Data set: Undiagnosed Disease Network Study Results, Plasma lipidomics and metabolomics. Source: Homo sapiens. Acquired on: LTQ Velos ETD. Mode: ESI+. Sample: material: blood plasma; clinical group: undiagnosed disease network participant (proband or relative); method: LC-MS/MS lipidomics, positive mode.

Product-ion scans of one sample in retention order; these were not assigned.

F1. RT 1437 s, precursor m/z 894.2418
[149.0450,68]
[221.0847,89]
[222.0846,25]
[225.0431,46]
[239.0952,29]
[281.0516,59]
[285.0093,41]
[299.0624,44]
[341.0184,89]
[342.0186,35]
[343.0162,48]
[355.0709,100]
[356.0703,50]
[357.0681,65]
[359.0293,67]
[360.0294,29]
[361.0274,36]
[429.0876,24]

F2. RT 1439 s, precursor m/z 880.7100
[184.0576,100]
[185.0557,24]
[186.0501,7]
[593.6000,4]
[696.8494,3]
[697.7634,2]
[820.6320,12]
[821.7080,12]
[837.7606,4]

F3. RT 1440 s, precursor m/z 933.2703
[613.5952,15]
[694.5659,15]
[771.1659,31]
[803.2751,23]
[823.7859,15]
[845.0822,49]
[850.8267,60]
[851.8326,27]
[859.7912,15]
[869.7312,22]
[872.8766,34]
[873.7292,33]
[874.7963,100]
[875.8004,56]
[897.8300,56]
[914.7833,52]
[915.8494,89]
[917.0197,20]

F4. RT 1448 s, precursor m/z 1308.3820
[355.1116,27]
[356.1871,16]
[429.0996,11]
[430.0936,12]
[446.0195,13]
[566.4167,13]
[577.2838,16]
[1027.0873,14]
[1117.4688,19]
[1147.0295,22]
[1221.1443,100]
[1222.1091,29]
[1224.6055,11]
[1229.4089,11]
[1259.6208,12]
[1260.3907,80]
[1265.1793,15]
[1291.1161,33]

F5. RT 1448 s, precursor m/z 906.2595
[147.0659,12]
[149.0451,42]
[184.0736,10]
[207.0327,10]
[221.0848,67]
[225.0434,34]
[239.0953,22]
[266.9996,13]
[281.0515,47]
[285.0100,26]
[299.0622,36]
[341.0185,78]
[344.9771,7]
[355.0707,100]
[359.0290,62]
[400.9855,19]
[415.0374,20]
[429.0892,33]

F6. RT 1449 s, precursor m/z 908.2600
[149.0451,73]
[221.0847,100]
[225.0433,55]
[239.0953,29]
[281.0515,55]
[285.0099,32]
[299.0621,43]
[341.0182,81]
[342.0187,36]
[343.0165,44]
[355.0706,95]
[356.0712,48]
[357.0683,55]
[359.0290,60]
[360.0293,27]
[361.0269,33]
[429.0888,26]
[431.0878,21]

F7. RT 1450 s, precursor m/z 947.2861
[387.3212,14]
[548.5533,16]
[574.6448,18]
[575.7361,13]
[649.6433,14]
[806.8423,21]
[816.8401,16]
[858.4834,14]
[863.8743,100]
[884.5726,12]
[887.6766,16]
[888.6343,31]
[912.9775,13]
[920.7219,12]
[923.8209,13]
[929.8267,41]
[930.8622,22]
[939.5015,17]

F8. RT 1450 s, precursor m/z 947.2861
[548.6120,100]
[560.2834,30]
[574.6591,41]
[575.8391,31]
[661.7461,32]
[789.6362,28]
[811.7526,32]
[864.6013,46]
[871.6382,31]
[876.7294,39]
[887.7444,59]
[888.6164,42]
[911.2807,38]
[916.3599,42]
[929.1232,93]
[929.9188,76]
[930.9877,31]
[938.1099,35]

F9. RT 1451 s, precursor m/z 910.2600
[149.0449,77]
[221.0845,92]
[222.0857,35]
[223.0807,41]
[225.0430,44]
[281.0510,35]
[283.0485,45]
[299.0619,33]
[301.0589,32]
[341.0178,53]
[342.0185,47]
[343.0159,71]
[355.0705,68]
[356.0707,55]
[357.0680,100]
[359.0307,41]
[360.0284,38]
[361.0261,55]

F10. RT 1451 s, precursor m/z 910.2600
[281.0963,10]
[283.0305,7]
[341.0545,13]
[342.0955,11]
[343.0244,14]
[344.0907,6]
[355.0691,31]
[356.0818,27]
[357.0750,45]
[358.0687,18]
[359.0567,13]
[429.1014,43]
[430.1295,56]
[431.1062,100]
[432.1052,49]
[433.0726,34]
[505.0621,8]
[893.2905,15]

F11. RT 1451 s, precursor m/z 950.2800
[430.0629,13]
[515.4113,10]
[531.5054,10]
[548.4541,15]
[632.4319,14]
[712.4542,13]
[816.3824,23]
[842.9263,12]
[854.7078,17]
[864.7143,100]
[865.9011,47]
[868.6383,17]
[890.6569,22]
[905.7576,12]
[913.8522,17]
[914.8853,11]
[932.6212,25]
[933.8699,12]

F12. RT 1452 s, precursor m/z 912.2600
[283.0707,14]
[342.0648,12]
[343.0358,21]
[344.0544,16]
[345.0497,13]
[355.1227,21]
[356.1220,28]
[357.0983,57]
[358.0866,37]
[359.0751,36]
[429.1559,22]
[430.1346,42]
[431.1414,97]
[432.1343,93]
[433.1132,100]
[434.1009,33]
[435.1282,16]
[895.2438,24]

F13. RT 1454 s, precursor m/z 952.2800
[281.2605,42]
[341.1248,100]
[344.0735,14]
[355.1565,70]
[415.0515,58]
[429.0027,58]
[488.8727,14]
[503.1833,46]
[697.8070,20]
[727.9188,16]
[837.8796,22]
[866.8541,33]
[891.6868,15]
[893.6482,49]
[916.8569,23]
[933.8794,41]
[934.9277,13]
[942.7222,12]

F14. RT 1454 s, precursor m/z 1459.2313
[952.1469,12]
[982.9321,12]
[1025.2906,11]
[1026.1035,11]
[1175.2500,10]
[1234.5038,20]
[1235.1979,28]
[1323.1716,35]
[1337.1285,71]
[1337.8345,20]
[1353.5710,10]
[1355.0497,13]
[1401.9559,12]
[1411.0117,68]
[1414.1562,17]
[1425.4260,23]
[1427.0507,100]
[1443.3813,12]

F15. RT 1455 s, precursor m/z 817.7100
[184.0880,100]
[185.0177,27]
[186.0622,11]
[798.7211,2]
[799.7042,26]

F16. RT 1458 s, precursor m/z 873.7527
[415.3125,16]
[427.4900,27]
[526.4923,24]
[599.3712,24]
[635.4035,81]
[688.4819,21]
[690.5005,77]
[691.6134,19]
[705.5101,14]
[814.8110,30]
[815.6835,44]
[832.3723,15]
[837.8386,35]
[838.7828,19]
[845.0370,18]
[854.7843,22]
[855.7023,100]
[856.6406,60]

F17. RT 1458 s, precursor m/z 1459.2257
[1234.1146,9]
[1248.0507,15]
[1261.2963,3]
[1262.2526,8]
[1321.2253,9]
[1322.0774,35]
[1334.5345,4]
[1335.9210,100]
[1336.5924,7]
[1351.4869,12]
[1352.1360,26]
[1409.5603,16]
[1410.2102,53]
[1424.3573,12]
[1425.5698,9]
[1426.2673,12]
[1441.3459,5]
[1442.1849,14]

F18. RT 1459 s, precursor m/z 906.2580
[147.0659,13]
[149.0450,41]
[184.0737,20]
[207.0325,12]
[221.0847,66]
[225.0432,36]
[239.0953,20]
[266.9987,13]
[281.0513,50]
[285.0100,22]
[299.0621,35]
[341.0182,73]
[344.9775,9]
[355.0704,100]
[359.0287,60]
[400.9853,19]
[415.0377,19]
[429.0884,34]

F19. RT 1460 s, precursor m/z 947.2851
[443.4152,2]
[517.4658,5]
[578.5703,3]
[815.2313,11]
[815.8437,100]
[816.9983,5]
[817.7913,4]
[837.9594,4]
[844.7628,3]
[871.7556,4]
[873.8255,2]
[888.6439,3]
[897.7636,6]
[901.8194,2]
[902.4305,3]
[908.7420,8]
[928.9326,8]
[929.8911,4]

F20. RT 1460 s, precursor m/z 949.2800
[603.7986,23]
[613.6122,23]
[627.4302,23]
[635.5421,26]
[636.3008,23]
[816.8961,77]
[817.9554,100]
[855.7890,38]
[859.8408,27]
[873.8418,29]
[875.7543,29]
[885.4615,44]
[896.8142,29]
[904.8739,25]
[931.8869,26]
[933.0053,38]
[934.8137,31]
[936.9756,49]

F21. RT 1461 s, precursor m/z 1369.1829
[1248.2078,10]
[1335.5640,30]
[1336.2189,100]
[1336.9005,3]
[1351.3682,4]
[1352.2704,16]

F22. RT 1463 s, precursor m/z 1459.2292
[997.7822,21]
[1033.8749,15]
[1131.0226,16]
[1236.2687,30]
[1246.1173,17]
[1250.0890,71]
[1323.4674,22]
[1324.1967,58]
[1336.7789,17]
[1338.1937,100]
[1352.3583,14]
[1354.0322,24]
[1372.8572,12]
[1411.6820,33]
[1412.3923,85]
[1426.3993,36]
[1428.1145,72]
[1444.0604,17]

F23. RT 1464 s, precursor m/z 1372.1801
[1250.1045,3]
[1251.2555,17]
[1265.2339,2]
[1338.5929,34]
[1339.2076,100]
[1353.9630,4]
[1355.0797,17]

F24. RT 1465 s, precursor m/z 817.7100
[184.0484,100]
[185.0604,30]
[186.0660,10]
[799.8620,29]
[817.6982,4]

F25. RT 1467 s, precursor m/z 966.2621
[147.0659,18]
[149.0452,67]
[207.0327,14]
[221.0848,78]
[225.0434,47]
[239.0953,23]
[266.9996,12]
[281.0515,100]
[285.0100,28]
[299.0622,71]
[326.9662,13]
[341.0186,86]
[344.9774,16]
[355.0707,83]
[359.0290,66]
[400.9856,17]
[415.0374,45]
[429.0894,23]

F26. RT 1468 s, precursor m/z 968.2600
[149.0450,89]
[221.0847,84]
[225.0433,58]
[239.0950,25]
[281.0513,100]
[282.0515,30]
[283.0489,24]
[285.0097,34]
[299.0620,73]
[341.0183,69]
[342.0181,33]
[343.0158,30]
[355.0702,69]
[356.0714,32]
[357.0681,39]
[359.0288,66]
[360.0288,25]
[415.0368,31]

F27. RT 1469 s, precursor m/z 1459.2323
[778.6971,9]
[1161.0210,13]
[1189.1201,7]
[1217.1591,11]
[1234.7990,46]
[1248.0809,11]
[1248.9982,28]
[1322.2860,19]
[1323.1106,100]
[1337.0885,57]
[1339.0044,7]
[1353.2178,15]
[1411.0590,79]
[1424.3414,14]
[1425.1622,66]
[1427.1179,25]
[1442.1514,22]
[1443.3005,11]

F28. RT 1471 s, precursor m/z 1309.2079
[1101.0566,3]
[1115.1224,2]
[1188.3337,3]
[1189.1500,19]
[1276.5565,31]
[1277.2478,100]
[1293.0802,23]

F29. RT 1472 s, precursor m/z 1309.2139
[1100.0214,3]
[1113.9960,3]
[1187.1230,4]
[1188.1426,21]
[1274.8616,3]
[1276.1093,100]
[1292.1188,26]

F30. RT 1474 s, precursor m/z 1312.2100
[1102.1810,2]
[1103.1353,3]
[1117.2424,3]
[1189.0796,3]
[1190.4066,14]
[1191.1185,27]
[1205.1864,3]
[1278.5674,41]
[1279.2051,100]
[1294.5333,19]
[1295.2047,30]

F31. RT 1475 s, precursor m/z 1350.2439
[704.0042,17]
[951.0116,21]
[958.6915,22]
[968.9220,23]
[979.6614,29]
[1005.9282,41]
[1023.2360,24]
[1041.9474,35]
[1128.4714,21]
[1139.9147,18]
[1188.0503,33]
[1203.3348,19]
[1222.0496,19]
[1234.8744,31]
[1262.3622,42]
[1266.0460,37]
[1332.1091,100]
[1332.8120,31]

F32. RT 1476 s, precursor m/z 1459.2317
[1128.8970,12]
[1147.1885,31]
[1160.3683,14]
[1161.3959,35]
[1233.7975,23]
[1235.0883,89]
[1249.1145,84]
[1291.1305,21]
[1322.6051,48]
[1323.2062,100]
[1334.6144,17]
[1337.1501,29]
[1372.5823,13]
[1411.0884,80]
[1424.3604,29]
[1425.4916,31]
[1427.2002,62]
[1443.2238,28]

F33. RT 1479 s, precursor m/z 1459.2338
[1234.0370,11]
[1247.2590,6]
[1248.2374,11]
[1261.4843,5]
[1262.3827,5]
[1321.0228,3]
[1322.1812,26]
[1334.2957,3]
[1336.0431,100]
[1350.8854,5]
[1352.0920,42]
[1353.1189,6]
[1410.1168,34]
[1422.4561,3]
[1424.1265,43]
[1426.2518,14]
[1441.6135,8]
[1442.2869,10]

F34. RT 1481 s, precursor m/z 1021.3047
[321.1074,26]
[483.2835,80]
[576.3265,91]
[577.5197,93]
[651.8150,28]
[663.9182,40]
[719.8325,23]
[753.5222,44]
[755.5619,38]
[820.6617,25]
[839.6089,100]
[851.7408,48]
[936.7886,84]
[947.8698,31]
[960.7034,74]
[975.0073,27]
[992.3383,36]
[1004.1318,98]

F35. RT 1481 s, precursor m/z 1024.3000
[423.1481,18]
[463.3014,20]
[574.5864,41]
[609.2376,19]
[734.1934,18]
[762.6628,17]
[803.0544,27]
[808.9180,27]
[838.6023,15]
[934.0500,61]
[956.0807,69]
[963.0366,23]
[964.0029,60]
[964.6625,23]
[974.7692,18]
[987.9089,37]
[1005.8733,37]
[1006.8331,100]

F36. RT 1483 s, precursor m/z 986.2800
[281.0444,37]
[282.0519,38]
[283.0418,70]
[284.0228,34]
[285.0482,25]
[343.0886,28]
[357.0941,55]
[358.0685,31]
[359.0897,24]
[430.1531,47]
[431.1363,100]
[432.1136,70]
[433.1101,79]
[505.1126,56]
[506.1472,61]
[507.1383,92]
[508.1285,34]
[969.4274,34]

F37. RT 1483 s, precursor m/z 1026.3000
[281.0435,74]
[324.8737,21]
[339.2078,26]
[340.9799,80]
[355.1654,75]
[429.0717,100]
[489.4207,26]
[503.1191,25]
[729.0218,24]
[822.7345,22]
[844.8581,20]
[901.8275,30]
[938.3007,45]
[950.7853,27]
[966.9425,33]
[987.7415,47]
[1008.0895,37]
[1008.9948,82]

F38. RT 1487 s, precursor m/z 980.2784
[147.0662,17]
[149.0451,75]
[207.0324,15]
[221.0848,100]
[225.0433,53]
[239.0950,29]
[266.9985,13]
[281.0514,100]
[285.0100,24]
[299.0621,73]
[341.0186,91]
[344.9784,15]
[355.0706,83]
[359.0290,61]
[400.9857,15]
[415.0370,44]
[429.0890,20]
[475.0034,10]

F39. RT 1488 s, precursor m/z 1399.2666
[1101.0881,5]
[1175.1544,6]
[1188.2046,5]
[1189.1902,18]
[1203.1273,4]
[1261.9434,4]
[1263.0829,19]
[1275.1926,4]
[1276.3240,29]
[1277.1750,100]
[1292.3989,15]
[1293.2252,34]
[1350.4365,6]
[1351.1639,29]
[1364.5952,4]
[1365.3672,15]
[1367.0900,9]
[1382.9034,10]

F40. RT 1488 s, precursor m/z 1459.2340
[710.5735,18]
[981.8070,19]
[1137.8079,32]
[1204.9645,16]
[1249.1639,39]
[1261.7114,34]
[1323.0511,58]
[1336.3573,64]
[1337.3763,91]
[1353.0382,64]
[1372.0718,20]
[1400.3734,73]
[1403.9092,69]
[1411.3358,90]
[1425.2971,100]
[1426.1630,22]
[1427.0681,17]
[1442.2618,42]

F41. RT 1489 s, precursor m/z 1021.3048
[385.9747,28]
[487.6957,35]
[536.7623,47]
[546.5997,24]
[575.7107,25]
[591.5225,65]
[655.2543,41]
[667.0903,49]
[781.5852,24]
[806.7341,49]
[852.4787,43]
[894.6884,60]
[901.8881,27]
[964.9171,38]
[980.8889,30]
[992.5480,33]
[1005.3650,100]
[1012.5926,52]

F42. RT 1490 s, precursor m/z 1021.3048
[341.2961,40]
[663.5392,42]
[692.3911,43]
[762.7377,39]
[764.7893,41]
[772.0182,41]
[891.5596,61]
[907.4838,41]
[924.4634,50]
[933.3735,52]
[936.7599,36]
[960.5516,62]
[962.0318,100]
[964.1127,38]
[969.2449,41]
[984.8468,43]
[1004.1194,54]
[1012.0278,41]

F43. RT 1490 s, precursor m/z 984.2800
[281.0252,64]
[282.0770,35]
[283.0704,50]
[343.0138,37]
[355.0400,52]
[356.1946,28]
[357.0707,51]
[429.0438,55]
[430.1772,52]
[431.0729,97]
[432.1643,25]
[433.1234,34]
[503.1100,36]
[504.1621,49]
[505.0858,100]
[506.1370,48]
[507.1169,52]
[967.3322,39]

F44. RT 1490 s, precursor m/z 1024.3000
[377.1779,13]
[517.4535,13]
[564.3566,15]
[604.6497,12]
[664.5208,13]
[739.7617,13]
[741.5966,18]
[742.6935,16]
[852.4063,13]
[908.2738,12]
[910.9547,15]
[924.3771,30]
[964.1024,27]
[964.7150,16]
[980.7684,13]
[985.8174,21]
[990.0039,17]
[1006.6477,100]

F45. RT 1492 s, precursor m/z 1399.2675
[1100.1179,3]
[1114.1187,3]
[1173.9559,10]
[1187.2975,2]
[1188.2452,19]
[1261.4661,3]
[1262.1481,8]
[1274.7109,6]
[1276.0154,100]
[1276.6786,7]
[1291.2372,10]
[1292.1414,31]
[1310.9980,3]
[1350.3676,10]
[1364.3151,14]
[1380.5608,2]
[1381.4680,4]
[1382.3328,2]

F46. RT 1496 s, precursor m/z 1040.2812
[149.0449,69]
[221.0847,86]
[225.0432,51]
[239.0953,24]
[266.9994,19]
[281.0515,83]
[282.0511,31]
[285.0097,41]
[299.0619,64]
[300.0613,19]
[341.0182,61]
[342.0184,24]
[355.0703,100]
[356.0708,46]
[359.0289,40]
[360.0280,24]
[415.0354,28]
[416.0385,21]

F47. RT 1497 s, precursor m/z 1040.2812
[147.0662,10]
[149.0452,57]
[207.0327,13]
[221.0848,73]
[225.0434,46]
[239.0950,21]
[266.9997,15]
[281.0514,76]
[285.0101,33]
[299.0622,58]
[326.9662,10]
[341.0185,56]
[344.9774,14]
[355.0706,100]
[359.0290,41]
[400.9856,15]
[415.0372,28]
[429.0877,12]

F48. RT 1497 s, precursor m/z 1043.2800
[267.0215,13]
[281.0195,40]
[282.1130,30]
[283.0885,27]
[341.0202,15]
[342.1078,15]
[355.0705,100]
[356.0770,84]
[357.0573,72]
[358.0346,28]
[429.0785,46]
[430.0700,46]
[431.0630,35]
[432.1785,24]
[503.0480,28]
[504.1382,38]
[505.0748,31]
[506.1371,24]

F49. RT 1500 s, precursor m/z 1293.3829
[281.0564,5]
[325.0153,6]
[340.9394,12]
[355.1860,22]
[356.1531,7]
[371.1208,19]
[372.1151,10]
[373.1297,6]
[429.0350,21]
[430.1258,8]
[431.0978,9]
[445.1861,14]
[446.1714,12]
[447.1533,8]
[658.6572,100]
[1207.0469,5]
[1234.4365,5]
[1276.3496,7]

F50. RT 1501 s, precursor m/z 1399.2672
[1101.1335,4]
[1174.1134,5]
[1175.1628,4]
[1188.3176,6]
[1189.3141,14]
[1202.6460,3]
[1263.2163,8]
[1275.1333,4]
[1276.2792,41]
[1277.2423,100]
[1291.3032,7]
[1292.5037,7]
[1293.3033,48]
[1351.4070,16]
[1357.2390,4]
[1365.2711,20]
[1382.2770,7]
[1383.3324,10]

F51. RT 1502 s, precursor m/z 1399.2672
[1100.2854,4]
[1188.1342,21]
[1262.2581,5]
[1273.2421,5]
[1275.1914,16]
[1276.2433,100]
[1277.0685,3]
[1292.0675,52]
[1292.8876,4]
[1311.3307,5]
[1338.0281,3]
[1349.1448,3]
[1350.2488,14]
[1362.6094,5]
[1363.5745,9]
[1364.3302,17]
[1381.4656,4]
[1382.4298,8]

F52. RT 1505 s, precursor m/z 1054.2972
[149.0450,79]
[221.0845,95]
[222.0851,22]
[225.0432,57]
[239.0952,29]
[281.0512,85]
[282.0515,31]
[285.0098,34]
[299.0619,65]
[300.0621,22]
[341.0182,59]
[342.0183,27]
[355.0703,100]
[356.0707,52]
[359.0287,46]
[360.0287,22]
[415.0370,31]
[416.0368,22]

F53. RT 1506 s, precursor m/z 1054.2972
[147.0658,17]
[149.0449,57]
[207.0323,14]
[221.0845,83]
[225.0431,45]
[239.0951,25]
[266.9994,16]
[281.0512,80]
[285.0096,35]
[299.0619,55]
[326.9656,11]
[341.0181,58]
[344.9771,14]
[355.0703,100]
[359.0288,46]
[400.9851,17]
[415.0371,33]
[429.0890,14]

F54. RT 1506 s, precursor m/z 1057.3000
[149.0450,91]
[221.0846,100]
[222.0850,33]
[225.0433,56]
[239.0952,29]
[281.0514,78]
[282.0517,35]
[283.0483,26]
[285.0099,33]
[299.0618,58]
[300.0623,29]
[341.0178,39]
[342.0183,35]
[343.0167,28]
[355.0705,85]
[356.0709,59]
[357.0683,43]
[359.0285,33]

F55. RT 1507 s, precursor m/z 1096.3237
[277.1971,50]
[281.0365,52]
[541.5189,65]
[691.4568,60]
[752.5864,79]
[753.6792,51]
[775.3029,72]
[835.5773,66]
[863.3934,51]
[926.0293,56]
[930.9670,91]
[950.6385,71]
[1038.3059,58]
[1047.8046,66]
[1061.5291,79]
[1079.6987,62]
[1080.6400,100]
[1090.5922,51]

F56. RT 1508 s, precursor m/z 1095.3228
[402.3202,31]
[425.2626,56]
[457.4453,42]
[543.4018,36]
[693.3659,27]
[704.5219,62]
[751.5850,14]
[785.7927,51]
[787.5513,91]
[805.0956,100]
[814.7159,39]
[819.7599,22]
[856.9087,14]
[1035.9457,12]
[1077.8330,49]

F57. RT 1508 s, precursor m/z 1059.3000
[149.0449,100]
[221.0846,99]
[222.0853,47]
[223.0810,51]
[225.0434,63]
[281.0512,68]
[282.0515,47]
[283.0483,67]
[299.0620,52]
[300.0625,39]
[301.0587,43]
[341.0185,37]
[343.0155,46]
[355.0702,58]
[356.0710,55]
[357.0685,82]
[358.0681,43]
[361.0265,36]

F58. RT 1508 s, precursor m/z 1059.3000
[281.0610,16]
[282.0530,14]
[283.0262,14]
[355.0354,31]
[356.0933,32]
[357.0679,44]
[358.0451,26]
[359.0500,11]
[429.0898,11]
[430.0647,14]
[431.0832,23]
[432.0901,18]
[504.1378,10]
[505.1134,19]
[506.1226,18]
[507.1060,10]
[1042.1758,17]
[1059.2937,100]

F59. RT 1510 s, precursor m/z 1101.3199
[281.0440,79]
[325.1544,23]
[341.0161,27]
[355.0345,93]
[356.1362,44]
[415.0947,31]
[429.1466,71]
[430.1726,22]
[489.0783,23]
[503.1644,20]
[504.2353,18]
[994.3141,28]
[1016.2573,18]
[1041.0442,48]
[1041.9237,37]
[1065.5841,30]
[1082.2966,100]
[1083.1069,18]

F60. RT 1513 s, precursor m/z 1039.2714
[573.3745,15]
[643.7607,15]
[705.5735,26]
[809.4697,16]
[812.5815,18]
[908.9938,23]
[953.9355,17]
[954.7669,15]
[965.7614,18]
[978.7878,23]
[980.0049,43]
[980.9441,16]
[985.8646,29]
[995.8812,17]
[1012.7980,18]
[1021.0918,100]
[1022.0363,90]
[1022.7800,18]

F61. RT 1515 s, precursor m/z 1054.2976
[147.0654,11]
[149.0449,67]
[207.0322,11]
[221.0846,90]
[225.0429,52]
[239.0944,27]
[266.9970,18]
[281.0514,88]
[285.0099,37]
[299.0615,55]
[326.9660,12]
[341.0184,56]
[344.9771,11]
[355.0704,100]
[359.0287,50]
[400.9862,17]
[415.0355,31]
[429.0872,14]

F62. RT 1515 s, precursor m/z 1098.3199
[291.0888,23]
[298.9865,18]
[355.1725,21]
[420.3351,36]
[471.5008,44]
[535.3285,33]
[666.5884,28]
[668.7610,46]
[688.6559,52]
[713.7705,20]
[1022.4338,29]
[1053.7920,20]
[1063.0680,59]
[1064.4789,43]
[1066.6201,51]
[1075.1937,23]
[1080.5939,100]
[1081.3256,19]

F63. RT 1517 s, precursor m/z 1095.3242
[620.2983,12]
[742.3338,32]
[761.3690,12]
[778.7906,19]
[787.6064,61]
[789.7282,65]
[808.7135,20]
[838.9532,19]
[884.8673,30]
[910.2086,30]
[925.4564,19]
[1007.8798,26]
[1021.8229,38]
[1036.8969,100]
[1075.9083,52]
[1078.1864,55]
[1079.0573,16]
[1093.2532,30]

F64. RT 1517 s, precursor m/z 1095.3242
[225.1392,26]
[443.4648,21]
[688.6620,24]
[690.9633,32]
[718.6429,27]
[791.6631,31]
[807.6334,25]
[846.8788,27]
[924.0601,25]
[977.1865,22]
[998.1179,30]
[1035.7341,39]
[1037.0963,29]
[1037.7380,41]
[1074.9352,26]
[1076.0840,22]
[1077.3975,100]
[1078.0564,23]

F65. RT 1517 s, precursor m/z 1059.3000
[149.0450,100]
[151.0419,29]
[221.0848,93]
[222.0848,38]
[223.0817,49]
[225.0435,52]
[281.0517,62]
[282.0511,29]
[283.0487,53]
[299.0627,35]
[301.0600,34]
[341.0163,32]
[343.0156,34]
[355.0704,50]
[356.0717,46]
[357.0692,77]
[358.0684,34]
[361.0278,31]

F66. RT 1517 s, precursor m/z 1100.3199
[355.1885,53]
[429.0565,46]
[669.9081,44]
[838.5695,39]
[954.1085,37]
[959.4705,46]
[1003.9789,50]
[1012.0791,54]
[1013.0038,42]
[1021.8908,40]
[1037.2244,38]
[1040.2329,100]
[1041.8854,51]
[1049.2272,52]
[1054.8131,54]
[1064.7864,47]
[1074.9945,44]
[1082.0940,57]

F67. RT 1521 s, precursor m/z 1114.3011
[147.0658,22]
[149.0451,75]
[221.0847,100]
[222.0840,18]
[225.0434,57]
[239.0953,32]
[267.0004,23]
[281.0513,68]
[282.0512,20]
[285.0097,52]
[299.0619,56]
[341.0186,72]
[342.0180,28]
[355.0708,83]
[356.0712,29]
[359.0291,64]
[360.0289,24]
[415.0378,20]

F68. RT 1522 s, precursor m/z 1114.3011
[147.0656,11]
[149.0451,60]
[207.0328,17]
[221.0847,90]
[225.0432,55]
[239.0952,27]
[266.9992,24]
[281.0513,88]
[285.0100,39]
[299.0622,61]
[326.9668,8]
[341.0183,95]
[344.9773,17]
[355.0703,100]
[359.0288,58]
[400.9861,22]
[415.0377,30]
[429.0878,17]

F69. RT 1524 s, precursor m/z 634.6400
[265.2894,40]
[266.2712,15]
[282.2790,3]
[283.2743,4]
[369.4191,3]
[603.6826,4]
[604.6692,15]
[614.8732,3]
[615.7603,26]
[616.6555,100]

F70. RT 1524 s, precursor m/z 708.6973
[409.3887,7]
[411.3834,18]
[578.6334,13]
[579.4950,9]
[620.4646,10]
[621.2391,9]
[623.3046,10]
[632.6422,55]
[648.5421,15]
[649.5367,18]
[650.6743,97]
[662.5441,12]
[663.5684,77]
[664.5677,12]
[672.6631,10]
[690.0392,11]
[690.7986,100]
[691.6889,35]

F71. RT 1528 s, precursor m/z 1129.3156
[149.0451,80]
[221.0848,100]
[222.0853,20]
[225.0435,65]
[239.0952,30]
[281.0515,78]
[282.0519,22]
[285.0101,40]
[299.0622,57]
[341.0185,64]
[342.0186,26]
[343.0175,20]
[355.0707,82]
[356.0714,34]
[357.0686,32]
[359.0290,58]
[360.0296,21]
[415.0371,21]

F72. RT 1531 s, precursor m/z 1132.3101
[149.0449,84]
[221.0845,100]
[222.0848,41]
[225.0432,71]
[239.0946,32]
[281.0513,78]
[282.0523,38]
[283.0480,40]
[285.0091,37]
[299.0620,58]
[341.0181,62]
[342.0197,35]
[343.0161,51]
[355.0702,63]
[356.0698,41]
[357.0678,60]
[359.0291,33]
[361.0268,42]

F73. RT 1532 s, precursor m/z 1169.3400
[426.1856,18]
[450.1983,64]
[725.3756,65]
[741.8983,100]
[1112.8392,66]
[1135.6003,52]
[1142.8574,88]
[1151.0491,88]
[1152.5953,43]

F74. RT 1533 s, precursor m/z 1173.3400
[355.2322,58]
[572.5270,41]
[617.6241,50]
[873.0543,44]
[920.7327,51]
[1089.0552,77]
[1154.3051,100]
